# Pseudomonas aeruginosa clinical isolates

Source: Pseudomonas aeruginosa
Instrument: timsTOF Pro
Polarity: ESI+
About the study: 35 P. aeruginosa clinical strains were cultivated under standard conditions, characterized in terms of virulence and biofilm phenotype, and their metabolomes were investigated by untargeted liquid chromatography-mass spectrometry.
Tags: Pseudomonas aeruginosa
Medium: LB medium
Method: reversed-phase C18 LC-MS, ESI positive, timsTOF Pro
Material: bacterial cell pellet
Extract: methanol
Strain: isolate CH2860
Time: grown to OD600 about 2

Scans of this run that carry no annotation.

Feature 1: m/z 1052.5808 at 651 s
{"peak_list": [[70.064, 91], [101.072, 69], [200.140, 117], [228.134, 93], [245.113, 999], [246.117, 132], [342.181, 112], [355.163, 104], [455.267, 151], [472.292, 104], [583.322, 209], [638.349, 85], [827.421, 351], [828.425, 199], [829.428, 111], [865.473, 75], [933.526, 88], [1032.591, 86], [1043.568, 505], [1044.068, 634], [1044.570, 257], [1045.076, 132]]}

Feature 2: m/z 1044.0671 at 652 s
{"peak_list": [[70.064, 130], [101.072, 40], [200.140, 81], [245.113, 999], [246.117, 111], [342.183, 104], [355.162, 65], [373.173, 48], [455.264, 61], [472.295, 47], [583.324, 211], [584.325, 65], [638.348, 112], [827.423, 307], [828.426, 128], [829.428, 46], [834.461, 54], [921.519, 44], [933.533, 45], [1032.588, 59], [1033.598, 54], [1044.069, 862]]}

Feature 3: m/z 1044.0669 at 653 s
{"peak_list": [[70.064, 143], [148.061, 49], [200.139, 82], [217.132, 53], [228.134, 69], [245.113, 999], [246.116, 128], [308.196, 43], [342.181, 97], [455.264, 80], [472.291, 55], [583.322, 196], [584.326, 68], [638.349, 106], [827.421, 378], [828.423, 180], [865.472, 50], [921.516, 61], [933.528, 60], [1032.592, 73], [1033.596, 44], [1044.068, 892]]}

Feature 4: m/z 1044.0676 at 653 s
{"peak_list": [[70.064, 66], [148.061, 37], [200.139, 53], [245.113, 999], [246.116, 109], [342.182, 64], [355.162, 41], [455.265, 68], [472.293, 39], [537.301, 41], [555.332, 40], [583.324, 158], [584.324, 47], [638.349, 58], [827.422, 302], [828.426, 145], [829.429, 42], [921.521, 62], [922.020, 62], [933.528, 63], [1032.593, 62], [1044.069, 918]]}

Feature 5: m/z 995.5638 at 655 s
{"peak_list": [[70.064, 111], [86.097, 66], [211.145, 55], [245.113, 999], [246.115, 121], [355.160, 49], [455.267, 93], [583.321, 165], [639.350, 57], [751.428, 61], [827.421, 200], [828.422, 77], [864.503, 93], [864.998, 132], [865.503, 57], [947.539, 52], [986.549, 633], [987.050, 738], [987.550, 449], [988.055, 209], [988.552, 63], [989.052, 60]]}

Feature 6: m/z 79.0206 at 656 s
{"peak_list": [[46.994, 88], [48.973, 62], [61.010, 120], [62.017, 46], [62.990, 55], [63.997, 999], [79.021, 416]]}

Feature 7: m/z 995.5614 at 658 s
{"peak_list": [[70.064, 126], [72.080, 61], [86.095, 65], [120.081, 91], [126.055, 63], [183.149, 119], [211.143, 131], [245.113, 999], [246.116, 101], [308.197, 66], [342.180, 116], [355.160, 99], [455.267, 67], [583.323, 186], [751.435, 69], [827.424, 221], [828.426, 83], [864.499, 126], [986.547, 392], [987.051, 454], [987.552, 360], [988.053, 176]]}

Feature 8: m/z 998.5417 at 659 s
{"peak_list": [[70.068, 93], [71.067, 44], [86.095, 83], [126.055, 55], [167.117, 62], [183.149, 94], [195.114, 46], [211.147, 38], [212.148, 48], [245.113, 195], [246.118, 66], [358.214, 40], [455.260, 41], [537.302, 46], [698.391, 42], [849.397, 41], [876.989, 40], [988.052, 100], [988.554, 142], [989.052, 70], [989.556, 43], [998.541, 999]]}

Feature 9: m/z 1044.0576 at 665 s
{"peak_list": [[70.064, 230], [72.080, 60], [120.081, 94], [230.117, 61], [245.112, 999], [246.117, 262], [355.162, 95], [373.167, 78], [427.271, 64], [455.266, 134], [583.325, 150], [638.348, 130], [827.427, 304], [828.423, 199], [829.425, 108], [834.474, 110], [922.016, 68], [923.003, 66], [933.527, 176], [1032.587, 67], [1035.060, 88], [1044.055, 671]]}

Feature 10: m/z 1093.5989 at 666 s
{"peak_list": [[72.081, 227], [208.110, 292], [212.106, 209], [227.101, 371], [326.167, 230], [342.183, 237], [344.180, 985], [345.185, 336], [454.228, 230], [537.300, 367], [555.334, 209], [583.323, 402], [584.324, 271], [636.371, 209], [638.349, 594], [926.489, 999], [927.493, 481], [928.486, 271], [934.526, 227], [1025.548, 227], [1033.595, 264], [1093.604, 820]]}

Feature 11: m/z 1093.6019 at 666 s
{"peak_list": [[195.111, 150], [199.107, 190], [227.101, 380], [228.102, 184], [229.118, 141], [230.113, 139], [245.110, 137], [342.182, 186], [344.182, 999], [345.188, 201], [346.187, 167], [537.303, 207], [583.324, 177], [638.346, 167], [806.471, 177], [865.472, 165], [926.482, 553], [927.487, 515], [928.492, 213], [933.522, 173], [1032.595, 220], [1093.601, 701]]}

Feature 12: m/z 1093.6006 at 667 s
{"peak_list": [[70.064, 176], [101.072, 59], [121.083, 61], [199.107, 160], [209.093, 58], [227.101, 245], [344.182, 525], [345.184, 128], [472.293, 100], [583.323, 306], [584.327, 116], [620.346, 58], [638.348, 183], [639.348, 128], [834.461, 91], [865.474, 108], [926.486, 404], [927.490, 238], [928.494, 110], [933.535, 65], [1032.600, 113], [1093.604, 999]]}

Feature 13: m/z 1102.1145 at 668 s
{"peak_list": [[70.064, 150], [199.109, 120], [200.141, 128], [227.102, 424], [308.198, 161], [342.181, 132], [344.181, 757], [345.184, 131], [454.227, 118], [455.267, 165], [472.241, 132], [583.322, 290], [584.325, 176], [638.349, 205], [926.487, 357], [927.490, 238], [1032.597, 186], [1093.098, 691], [1093.603, 999], [1094.103, 637], [1094.603, 398], [1095.107, 138]]}

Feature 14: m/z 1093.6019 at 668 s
{"peak_list": [[70.064, 80], [199.107, 104], [200.138, 89], [227.104, 170], [229.118, 124], [247.129, 86], [342.181, 64], [344.181, 743], [345.183, 107], [409.245, 67], [455.264, 125], [583.323, 245], [584.326, 74], [638.348, 113], [639.351, 78], [926.487, 392], [927.489, 211], [933.526, 113], [934.533, 73], [1032.593, 121], [1084.094, 59], [1093.601, 999]]}

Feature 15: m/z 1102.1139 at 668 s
{"peak_list": [[70.065, 245], [199.107, 183], [200.141, 156], [227.103, 377], [229.117, 135], [308.197, 230], [344.181, 948], [345.183, 159], [455.267, 128], [472.243, 184], [583.322, 377], [584.324, 156], [638.346, 185], [926.488, 390], [927.495, 215], [928.489, 124], [1032.592, 189], [1033.604, 138], [1093.098, 752], [1093.600, 999], [1094.103, 771], [1094.600, 303]]}

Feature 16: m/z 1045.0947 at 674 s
{"peak_list": [[70.064, 140], [86.097, 54], [183.151, 59], [199.106, 71], [211.143, 71], [227.102, 163], [229.117, 68], [245.113, 100], [342.179, 68], [344.180, 365], [455.266, 60], [583.324, 97], [584.326, 71], [638.347, 77], [751.428, 75], [926.488, 165], [927.490, 90], [1036.080, 606], [1036.580, 999], [1037.081, 509], [1037.583, 192], [1038.084, 82]]}

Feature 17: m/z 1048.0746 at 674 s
{"peak_list": [[70.064, 165], [86.096, 52], [195.113, 62], [211.143, 92], [227.106, 108], [229.117, 110], [298.177, 52], [308.199, 58], [344.182, 169], [346.186, 81], [410.248, 52], [537.303, 52], [583.320, 79], [818.948, 49], [982.022, 48], [990.524, 69], [991.040, 48], [991.538, 64], [992.032, 49], [1038.084, 181], [1038.585, 73], [1048.076, 999]]}

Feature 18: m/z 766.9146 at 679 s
{"peak_list": [[70.065, 999], [86.095, 232], [120.079, 161], [169.132, 282], [199.106, 165], [215.139, 128], [217.132, 239], [227.102, 152], [229.118, 250], [245.113, 180], [245.129, 356], [266.115, 156], [310.137, 265], [337.224, 132], [342.182, 182], [344.181, 432], [381.214, 182], [409.210, 176], [508.272, 337], [538.302, 126], [583.320, 137], [607.346, 384]]}

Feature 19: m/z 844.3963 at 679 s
{"peak_list": [[70.064, 132], [71.065, 105], [187.105, 78], [229.153, 134], [245.111, 150], [313.158, 97], [470.218, 78], [527.294, 80], [599.283, 123], [603.326, 162], [745.393, 142], [746.389, 92], [746.409, 84], [750.669, 80], [755.408, 88], [771.408, 660], [772.415, 463], [773.415, 169], [799.396, 201], [800.418, 103], [815.394, 173], [844.393, 999]]}

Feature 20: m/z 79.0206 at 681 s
{"peak_list": [[46.994, 42], [61.010, 149], [62.018, 74], [62.989, 25], [63.997, 999], [79.021, 575]]}

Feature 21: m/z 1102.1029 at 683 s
{"peak_list": [[102.055, 125], [199.104, 199], [227.103, 340], [229.119, 139], [344.181, 999], [358.213, 154], [455.264, 172], [472.288, 121], [510.291, 134], [516.811, 118], [565.333, 121], [565.830, 143], [583.324, 181], [638.346, 248], [639.360, 123], [866.451, 121], [926.484, 161], [927.489, 165], [933.531, 141], [1093.592, 496], [1094.091, 572], [1094.594, 708]]}

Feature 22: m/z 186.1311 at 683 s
{"peak_list": [[55.053, 24], [61.010, 999], [65.037, 51], [67.054, 27], [73.046, 26], [75.024, 43], [79.020, 53], [89.043, 46], [90.033, 22], [95.017, 29], [97.044, 25], [99.063, 165], [104.047, 29], [110.069, 21], [115.056, 42], [116.050, 28], [120.045, 39], [127.095, 182], [128.091, 22], [130.039, 31], [144.046, 26], [145.107, 56]]}

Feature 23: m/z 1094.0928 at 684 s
{"peak_list": [[70.064, 161], [101.072, 151], [199.107, 244], [227.102, 599], [229.119, 243], [308.195, 136], [314.184, 92], [344.182, 999], [345.183, 240], [346.190, 102], [409.243, 98], [454.224, 135], [472.294, 92], [583.322, 254], [638.348, 230], [926.493, 333], [927.497, 206], [928.497, 154], [933.536, 102], [1032.588, 105], [1034.598, 99], [1094.093, 870]]}

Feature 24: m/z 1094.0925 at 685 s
{"peak_list": [[70.065, 192], [86.095, 110], [199.107, 165], [227.104, 232], [229.118, 172], [247.129, 203], [309.201, 91], [344.179, 597], [345.186, 132], [455.216, 162], [583.323, 189], [584.327, 125], [638.349, 147], [866.453, 166], [867.452, 112], [926.486, 403], [927.496, 192], [934.529, 122], [1032.593, 117], [1034.588, 99], [1084.584, 103], [1094.096, 999]]}

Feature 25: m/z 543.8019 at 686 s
{"peak_list": [[70.064, 999], [86.095, 372], [116.070, 326], [120.055, 184], [121.045, 138], [135.055, 156], [139.076, 163], [167.069, 120], [179.058, 120], [215.143, 131], [216.135, 145], [229.153, 156], [233.131, 124], [233.142, 110], [243.150, 149], [245.119, 120], [249.156, 128], [256.114, 117], [304.206, 113], [311.678, 149], [395.728, 152], [433.293, 159]]}

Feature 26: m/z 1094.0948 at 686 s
{"peak_list": [[70.064, 127], [199.110, 53], [227.101, 177], [229.116, 52], [344.183, 456], [345.182, 110], [423.232, 56], [472.241, 98], [537.322, 83], [555.331, 65], [583.320, 130], [638.349, 83], [834.473, 93], [849.451, 64], [866.454, 159], [867.464, 53], [922.011, 55], [926.488, 244], [927.489, 175], [941.086, 60], [1085.089, 60], [1094.095, 999]]}

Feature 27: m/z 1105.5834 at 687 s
{"peak_list": [[126.055, 304], [195.110, 190], [200.137, 201], [230.115, 185], [293.160, 244], [322.172, 190], [338.133, 212], [397.211, 190], [508.184, 195], [527.784, 190], [576.328, 206], [638.359, 217], [643.314, 195], [736.363, 201], [754.919, 195], [791.075, 233], [877.373, 190], [926.483, 364], [991.038, 201], [991.526, 320], [1038.822, 190], [1105.586, 999]]}

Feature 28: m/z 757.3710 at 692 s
{"peak_list": [[70.064, 999], [71.068, 45], [72.082, 26], [84.042, 39], [86.098, 37], [120.080, 45], [130.050, 25], [160.037, 26], [199.108, 86], [227.104, 186], [228.107, 36], [229.119, 48], [240.141, 28], [267.134, 233], [268.137, 48], [269.139, 28], [344.182, 450], [345.186, 86], [414.209, 37], [415.204, 27], [511.260, 31], [718.383, 27]]}

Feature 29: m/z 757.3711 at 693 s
{"peak_list": [[56.049, 35], [70.065, 999], [71.062, 25], [71.069, 61], [72.080, 51], [82.063, 26], [86.096, 41], [118.087, 24], [120.080, 25], [187.147, 35], [199.107, 66], [227.103, 339], [229.120, 27], [230.113, 28], [245.115, 51], [267.134, 187], [268.138, 36], [315.133, 28], [326.172, 45], [344.183, 467], [345.183, 61], [346.186, 37]]}

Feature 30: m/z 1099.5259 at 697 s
{"peak_list": [[70.064, 999], [71.062, 50], [86.096, 76], [127.087, 105], [155.082, 270], [156.082, 60], [170.134, 55], [183.150, 180], [197.132, 50], [230.114, 149], [235.104, 67], [279.173, 56], [337.222, 109], [359.161, 96], [365.218, 149], [366.220, 54], [473.276, 96], [584.321, 80], [594.324, 528], [595.323, 128], [595.341, 110], [669.812, 54]]}

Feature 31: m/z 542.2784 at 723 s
{"peak_list": [[70.065, 999], [71.067, 40], [72.079, 75], [80.053, 42], [116.070, 38], [117.074, 31], [120.080, 95], [136.076, 184], [155.081, 115], [183.150, 86], [184.155, 48], [185.093, 32], [187.106, 48], [213.088, 31], [229.111, 31], [252.138, 51], [284.162, 54], [338.228, 31], [437.709, 56], [483.219, 38], [519.278, 36], [528.786, 37]]}

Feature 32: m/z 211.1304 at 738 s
{"peak_list": [[53.978, 594], [86.098, 536], [89.037, 347], [93.057, 319], [114.090, 275], [115.052, 347], [115.836, 217], [116.063, 521], [128.051, 478], [132.101, 405], [167.038, 362], [167.064, 680], [168.057, 362], [169.078, 999], [170.083, 550], [183.152, 565], [192.907, 376]]}

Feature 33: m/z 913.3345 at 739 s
{"peak_list": [[343.082, 91], [344.086, 23], [369.063, 469], [370.067, 70], [371.058, 46], [468.168, 999], [469.172, 243], [470.169, 79], [911.419, 20]]}

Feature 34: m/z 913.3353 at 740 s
{"peak_list": [[343.083, 112], [369.063, 569], [370.066, 84], [371.058, 27], [468.167, 999], [469.171, 202], [470.170, 51], [911.429, 22]]}

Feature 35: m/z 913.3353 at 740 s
{"peak_list": [[343.084, 104], [369.063, 421], [370.065, 54], [371.063, 22], [468.168, 999], [469.171, 216], [470.170, 32]]}

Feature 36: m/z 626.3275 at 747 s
{"peak_list": [[64.976, 97], [70.065, 653], [116.070, 95], [118.042, 115], [136.080, 87], [160.053, 90], [183.147, 190], [184.153, 105], [188.046, 999], [189.048, 108], [211.145, 850], [229.119, 90], [253.146, 90], [273.136, 369], [274.134, 92], [301.128, 179], [302.137, 100], [326.209, 90], [327.091, 87], [398.182, 238], [416.219, 87], [511.265, 172]]}

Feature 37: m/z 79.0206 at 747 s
{"peak_list": [[46.994, 29], [48.974, 27], [60.482, 36], [61.010, 139], [62.018, 27], [63.997, 999], [65.478, 21], [79.021, 401]]}

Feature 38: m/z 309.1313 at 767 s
{"peak_list": [[61.009, 83], [62.980, 102], [74.930, 55], [79.021, 106], [82.027, 78], [84.043, 76], [86.095, 92], [135.119, 81], [138.997, 62], [141.051, 74], [154.941, 60], [159.078, 106], [163.110, 78], [164.117, 74], [187.041, 69], [189.005, 67], [200.938, 111], [219.172, 60], [251.152, 69], [258.865, 69], [262.131, 81], [309.130, 999]]}

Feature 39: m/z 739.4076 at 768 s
{"peak_list": [[70.064, 964], [71.071, 127], [124.089, 169], [160.051, 888], [178.059, 131], [188.045, 719], [206.054, 280], [206.081, 135], [211.142, 123], [212.153, 111], [229.155, 999], [262.014, 154], [273.135, 596], [301.129, 611], [302.134, 230], [376.181, 111], [398.185, 603], [418.747, 138], [439.294, 173], [452.127, 115], [499.241, 188], [511.263, 123]]}

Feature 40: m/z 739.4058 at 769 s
{"peak_list": [[70.065, 999], [86.097, 163], [120.966, 167], [133.085, 128], [160.050, 602], [164.006, 124], [184.159, 190], [187.066, 152], [188.046, 622], [189.046, 159], [211.146, 179], [229.078, 140], [229.156, 805], [231.159, 214], [273.135, 952], [301.129, 214], [326.210, 159], [374.227, 152], [398.181, 537], [399.186, 128], [590.999, 144], [716.268, 175]]}

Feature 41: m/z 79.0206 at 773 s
{"peak_list": [[46.994, 67], [48.973, 26], [61.010, 101], [62.017, 29], [62.990, 41], [63.997, 999], [65.479, 27], [79.021, 495]]}

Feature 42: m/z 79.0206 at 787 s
{"peak_list": [[46.994, 134], [48.973, 34], [61.010, 108], [62.018, 75], [62.989, 61], [63.997, 999], [64.997, 28], [79.021, 416]]}

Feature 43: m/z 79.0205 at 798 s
{"peak_list": [[46.994, 258], [48.972, 138], [59.967, 34], [61.010, 94], [62.017, 107], [62.990, 79], [63.997, 999], [65.481, 41], [70.487, 33], [79.021, 325]]}

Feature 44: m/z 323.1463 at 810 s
{"peak_list": [[55.016, 35], [67.053, 33], [70.063, 27], [81.958, 27], [95.051, 25], [113.062, 19], [117.091, 29], [123.041, 42], [146.027, 24], [151.005, 28], [204.888, 22], [227.946, 21], [240.911, 22], [251.127, 203], [252.127, 21], [290.020, 16], [323.147, 999]]}

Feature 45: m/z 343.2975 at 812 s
{"peak_list": [[56.964, 36], [57.069, 50], [67.053, 50], [77.005, 49], [80.946, 41], [85.101, 43], [95.085, 36], [96.046, 47], [98.984, 135], [101.042, 30], [107.017, 47], [121.028, 31], [123.080, 34], [165.104, 32], [174.992, 116], [183.171, 50], [216.015, 35], [240.232, 999], [241.193, 44], [241.234, 215], [325.245, 43], [327.213, 30]]}

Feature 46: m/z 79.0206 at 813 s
{"peak_list": [[46.994, 88], [48.974, 27], [61.010, 162], [62.017, 49], [62.989, 54], [63.997, 999], [67.992, 20], [79.020, 579]]}

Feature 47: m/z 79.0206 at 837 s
{"peak_list": [[45.973, 46], [45.987, 42], [46.994, 155], [48.973, 117], [50.971, 39], [54.496, 51], [55.957, 28], [62.017, 73], [62.989, 198], [63.997, 999], [64.969, 26], [64.976, 30], [64.996, 27], [65.993, 36], [67.511, 29], [68.498, 21], [70.995, 29], [74.483, 24], [79.021, 32]]}

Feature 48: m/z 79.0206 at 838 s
{"peak_list": [[46.994, 57], [61.010, 112], [62.018, 85], [62.989, 61], [63.997, 999], [79.020, 618]]}

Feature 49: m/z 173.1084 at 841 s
{"peak_list": [[68.050, 86], [77.038, 116], [79.054, 92], [104.050, 41], [105.052, 66], [116.053, 58], [117.059, 90], [129.048, 81], [131.059, 129], [132.004, 131], [144.066, 81], [144.081, 116], [157.080, 79], [158.080, 111], [173.108, 999]]}

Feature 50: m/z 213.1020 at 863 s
{"peak_list": [[68.048, 120], [70.067, 116], [93.059, 120], [128.052, 120], [131.935, 70], [144.079, 176], [157.088, 86], [167.061, 63], [169.077, 362], [170.084, 385], [173.030, 123], [173.073, 93], [184.135, 93], [196.074, 83], [198.078, 183], [198.986, 146], [213.104, 999]]}

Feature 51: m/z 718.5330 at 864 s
{"peak_list": [[45.050, 61], [55.053, 69], [69.069, 85], [70.067, 45], [71.051, 67], [71.085, 178], [81.069, 42], [97.102, 69], [101.003, 44], [107.087, 47], [121.105, 51], [137.134, 35], [165.166, 43], [203.102, 45], [239.236, 53], [284.202, 32], [288.917, 32], [314.282, 43], [402.236, 35], [536.482, 57], [577.518, 999], [578.521, 336]]}

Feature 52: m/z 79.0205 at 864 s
{"peak_list": [[46.994, 67], [48.973, 182], [61.010, 100], [62.017, 26], [62.990, 46], [63.997, 999], [64.999, 46], [79.021, 630]]}

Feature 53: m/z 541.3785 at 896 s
{"peak_list": [[146.060, 26], [159.068, 429], [167.074, 25], [168.080, 66], [172.076, 267], [173.083, 40], [184.077, 380], [185.082, 207], [186.089, 92], [198.089, 33], [199.096, 34], [270.185, 999], [271.188, 233], [272.200, 811], [273.207, 146]]}

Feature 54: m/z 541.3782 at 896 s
{"peak_list": [[159.068, 397], [160.075, 49], [168.082, 46], [172.077, 171], [173.082, 22], [184.076, 439], [185.084, 184], [186.090, 106], [198.092, 34], [270.185, 852], [271.188, 173], [272.201, 999], [273.205, 133], [274.205, 23]]}

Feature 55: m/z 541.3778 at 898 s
{"peak_list": [[159.068, 400], [168.081, 68], [172.076, 156], [173.083, 36], [184.075, 224], [185.083, 229], [186.091, 51], [188.100, 20], [270.185, 452], [271.188, 182], [272.201, 999], [273.204, 75]]}

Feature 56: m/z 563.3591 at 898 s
{"peak_list": [[158.964, 138], [160.072, 105], [164.918, 62], [224.939, 94], [262.224, 76], [292.166, 341], [293.135, 54], [293.171, 469], [294.181, 999], [295.183, 91], [312.188, 124], [342.177, 65], [343.181, 167], [420.268, 105], [459.068, 62], [492.080, 138], [497.875, 84]]}

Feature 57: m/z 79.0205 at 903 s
{"peak_list": [[46.993, 209], [48.974, 91], [48.991, 76], [49.498, 93], [61.011, 52], [62.010, 63], [62.018, 126], [62.990, 174], [63.997, 999], [64.985, 79], [64.997, 42], [65.993, 60], [68.500, 103], [79.021, 87]]}

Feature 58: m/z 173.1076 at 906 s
{"peak_list": [[68.048, 114], [77.038, 48], [78.041, 55], [89.037, 48], [91.053, 118], [103.055, 99], [106.066, 66], [110.102, 75], [111.077, 77], [116.048, 123], [131.062, 48], [132.002, 64], [132.057, 81], [144.070, 42], [173.109, 999]]}

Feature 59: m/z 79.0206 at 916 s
{"peak_list": [[46.994, 173], [47.130, 24], [47.965, 56], [48.974, 43], [60.480, 88], [61.010, 82], [62.988, 65], [63.997, 999], [65.478, 62], [65.558, 23], [67.993, 79], [79.020, 199]]}

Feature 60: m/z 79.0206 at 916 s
{"peak_list": [[46.994, 97], [48.974, 46], [61.010, 102], [62.019, 85], [62.989, 66], [63.997, 999], [76.997, 26], [79.021, 758]]}
